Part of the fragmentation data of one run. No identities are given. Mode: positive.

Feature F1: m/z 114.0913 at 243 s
#m/z  Int.
114.0902  100
114.1201  20
113.0746  13
114.0215  10

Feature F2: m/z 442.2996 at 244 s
#m/z  Int.
442.3035  100
103.0755  62
148.1045  36
155.9076  29
186.1848  27
413.2815  25
401.2624  22
251.1737  21
440.2968  20
324.1426  20
172.0947  19
89.0593  19
356.2306  19
423.2460  18

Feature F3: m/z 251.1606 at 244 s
#m/z  Int.
251.1595  100
191.1021  48
192.9974  47
215.0609  46
212.1063  45
115.0043  43
211.0076  41
149.9391  40
102.0662  38
125.0621  37
185.0311  37
205.9502  31
246.9198  30
181.1255  29

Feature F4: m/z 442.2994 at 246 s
#m/z  Int.
442.2951  100
104.0782  63
285.1923  63
152.0569  59
402.3140  53
412.2754  50
354.2070  49
249.0827  48
410.7309  47
407.1210  46
133.0831  45
254.0899  45
365.9951  45
440.2880  44

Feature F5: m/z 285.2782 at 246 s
#m/z  Int.
285.2780  100
133.1037  55
139.0515  52
221.2007  51
266.8776  49
123.0758  48
277.7153  47
181.0719  45
229.0168  45
173.1541  44
117.0943  40
227.0685  40
159.1159  39
227.0116  39

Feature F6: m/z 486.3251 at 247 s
#m/z  Int.
486.3249  100
156.0762  15
468.2527  14
269.1132  13
362.1375  13
353.8029  12
147.1034  11
483.2635  11
331.0467  11
309.1935  11
103.0777  11
307.1834  10
191.1265  9
427.2546  9

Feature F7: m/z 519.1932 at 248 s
#m/z  Int.
519.1948  100
278.1859  11
470.6780  11
483.1458  11
507.7818  11
212.1611  10
399.2258  10
503.2809  10
501.2420  9
279.0952  9
499.0087  9
499.1642  9
271.0965  9
280.8914  9

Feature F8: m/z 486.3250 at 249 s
#m/z  Int.
486.3286  100
325.1447  78
423.2293  65
117.0921  64
103.0969  60
453.2631  57
461.7116  53
410.7874  50
441.4735  48
103.0768  47
146.0936  47
147.0997  47
163.0848  46
249.1801  46

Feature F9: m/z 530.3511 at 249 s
#m/z  Int.
530.3492  100
147.1010  40
178.1228  30
493.2304  28
395.4851  25
528.0029  25
323.2030  25
89.0592  24
193.1602  24
229.1402  24
466.7057  23
323.0373  23
103.0736  22
131.0696  22

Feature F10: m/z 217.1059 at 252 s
#m/z  Int.
217.1082  100
173.0787  65
199.0944  46
86.0553  40
135.0558  31
180.9490  30
214.0069  30
198.0061  25
105.0642  24
133.9883  24
144.1062  23
113.9663  21
175.0928  21
183.8405  18

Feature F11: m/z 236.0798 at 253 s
#m/z  Int.
236.0802  100
155.0700  24
214.0883  15
181.0575  8
159.0675  8
203.0210  7
163.0284  7
214.0679  6
133.0327  6
223.0694  6
124.0481  5
170.0812  5
157.0701  5
192.0870  5

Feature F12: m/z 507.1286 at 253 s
#m/z  Int.
507.1285  100
273.0680  30
107.0829  28
245.0676  28
135.0837  27
163.1483  27
173.0783  26
199.1517  25
247.0571  24
465.4526  24
410.1149  24
448.9861  24
204.0005  23
312.2108  22

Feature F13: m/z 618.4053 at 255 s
#m/z  Int.
618.4138  100
210.1304  26
333.2096  24
328.9847  23
103.0727  23
203.1466  23
504.2445  23
174.9532  22
483.2680  21
178.9568  21
355.1317  21
455.1779  20
498.9774  20
108.0663  20

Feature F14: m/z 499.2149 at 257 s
#m/z  Int.
499.2159  100
133.0854  14
267.0498  9
146.0936  8
139.0492  8
189.1995  7
88.0453  7
205.0040  7
479.3389  7
295.1033  6
183.0891  6
194.0980  6
413.2772  6
123.0405  6

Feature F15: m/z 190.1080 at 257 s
#m/z  Int.
190.1051  100
130.0848  62
144.0990  54
109.1021  48
163.0746  41
172.9502  40
107.9280  35

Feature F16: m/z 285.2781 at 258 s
#m/z  Int.
285.2761  100
216.0094  67
255.0542  52
93.0694  50
112.0811  49
135.1136  45
176.1228  34
163.0366  34
242.2099  33
158.9605  32
196.0611  32
139.1078  31
248.1175  31
226.1978  30

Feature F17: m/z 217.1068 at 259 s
#m/z  Int.
217.1032  100
99.0830  76
101.0604  60
139.0750  48
150.9705  40
212.9612  37
181.0399  37
201.1119  36
173.0784  35
199.0732  32
135.9421  32
141.0631  31
155.0697  30
197.0644  28

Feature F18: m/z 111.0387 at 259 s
#m/z  Int.
97.0277  100
79.0152  70
99.0166  61
100.0339  54
106.0138  54
87.0039  50
109.0357  49
90.0054  45
99.0738  43

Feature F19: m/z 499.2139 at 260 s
#m/z  Int.
499.2126  100
107.0850  16
267.1560  13
308.1358  12
168.9761  11
355.1995  11
291.1249  11
352.1414  10
338.0464  10
407.9320  10
158.9656  10
173.1124  10
205.0981  9
305.1247  9

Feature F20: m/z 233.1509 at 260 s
#m/z  Int.
233.1499  100
217.1061  63
197.0757  30
159.0408  27
215.1221  26
217.1445  25
172.0912  23
155.0648  23
173.0771  22
218.1094  15
199.1462  9

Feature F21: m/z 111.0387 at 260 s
#m/z  Int.
97.0253  100
88.0227  77
87.0113  60
78.9976  54
82.0208  45
104.0459  17
91.0533  14

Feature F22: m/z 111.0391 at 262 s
#m/z  Int.
97.0287  100
99.0120  74
88.0240  41

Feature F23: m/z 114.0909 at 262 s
#m/z  Int.
114.0909  100
96.9562  12

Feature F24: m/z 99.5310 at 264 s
#m/z  Int.
81.9452  100
91.0267  95
80.9960  88
97.0267  41

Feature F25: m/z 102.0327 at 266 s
#m/z  Int.
88.0221  100
79.0183  42
97.0278  19
89.0255  14
91.0533  5

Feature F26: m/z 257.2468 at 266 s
#m/z  Int.
257.2432  100
236.0985  29
104.0763  27
128.0813  27
193.1604  24
173.1490  24
240.1631  24
186.2255  23
239.1076  23
255.1274  21
195.1187  20
215.9948  20
134.0666  20
234.0656  20

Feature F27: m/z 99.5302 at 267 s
#m/z  Int.
97.0286  100
88.0230  44
96.0092  35
79.0170  21

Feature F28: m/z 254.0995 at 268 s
#m/z  Int.
254.0992  100
183.1214  65
172.1006  61
149.0131  46
123.0758  39
194.0454  38
208.9162  38
221.0136  38
136.0835  33
171.0002  31
235.1799  31
141.0867  28
111.1172  28
209.1051  28

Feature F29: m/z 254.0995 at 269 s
#m/z  Int.
111.0773  100
97.9944  86
219.1350  86
135.1251  84
172.0993  81
194.0731  79
208.0608  70
194.0011  64
98.9848  62
151.1464  62
225.1078  54
201.9161  52
177.0287  46
210.1564  46

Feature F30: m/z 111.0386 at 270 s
#m/z  Int.
87.0042  100
97.0277  75
96.0135  60
99.0119  57
77.9971  35
100.0277  35
98.8899  34
102.0380  33
111.0406  30
92.0557  18
99.9781  9
100.0060  9
107.8867  7

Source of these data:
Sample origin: Homo sapiens
Acquired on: maXis
Sample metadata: method: C18 positive ESI, maXis Q-TOF; clinical group: healthy; material: skin swab, Arm; time: week 0; treatment: personal products before study
Project: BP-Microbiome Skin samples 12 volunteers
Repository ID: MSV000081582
